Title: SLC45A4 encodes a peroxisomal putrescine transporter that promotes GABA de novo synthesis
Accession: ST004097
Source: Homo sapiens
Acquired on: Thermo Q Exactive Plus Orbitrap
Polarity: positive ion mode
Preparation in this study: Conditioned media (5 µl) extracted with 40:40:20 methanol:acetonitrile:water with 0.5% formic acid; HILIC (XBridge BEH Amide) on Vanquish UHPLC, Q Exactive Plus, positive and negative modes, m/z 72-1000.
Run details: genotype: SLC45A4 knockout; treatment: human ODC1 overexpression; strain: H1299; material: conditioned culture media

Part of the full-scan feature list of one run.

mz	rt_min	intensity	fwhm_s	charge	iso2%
554.906	0.52	9.9e5	2	1	-
571.933	0.52	7.1e5	2	1	-
554.906	0.62	4.1e5	3	1	-
554.906	0.74	7.7e5	6	-	-
571.933	0.75	5.5e5	6	1	-
554.906	0.86	1.1e6	5	1	-
571.933	0.86	8.3e5	5	1	5
537.879	0.86	3.4e5	5	1	-
554.906	0.92	1.2e6	3	1	-
571.933	0.92	9.6e5	3	-	-
554.906	1.07	1.2e6	3	1	4
571.933	1.07	8.6e5	3	1	5
537.879	1.07	3.3e5	3	1	-
554.906	1.15	3.1e6	3	1	4
571.933	1.15	2.2e6	2	1	5
537.879	1.15	8.5e5	3	1	5
578.906	1.15	7.2e5	2	1	-
552.911	1.15	5.5e5	3	1	-
569.937	1.15	4.1e5	3	1	-
434.313	1.18	3.3e6	5	1	-
504.324	1.18	2.0e6	7	1	-
377.263	1.18	5.4e5	6	-	-
398.242	1.18	5.0e5	6	-	-
356.280	1.18	5.0e5	6	1	-
393.286	1.19	1.5e7	6	1	-
400.306	1.19	9.2e5	6	1	-
421.318	1.19	7.7e5	5	-	-
376.259	1.20	2.4e6	6	-	-
532.385	1.21	1.7e6	5	1	6
488.359	1.21	1.6e6	5	1	5
444.332	1.21	1.4e6	5	1	-
432.238	1.21	1.1e6	6	1	4
680.481	1.21	9.0e5	9	1	11
576.411	1.22	1.6e6	4	1	6
620.437	1.22	1.4e6	4	1	8
473.265	1.22	1.2e6	7	1	5
664.463	1.22	1.0e6	4	1	10
415.212	1.22	6.0e5	5	1	-
395.293	1.22	4.2e5	6	1	-
360.363	1.22	2.0e6	5	1	4
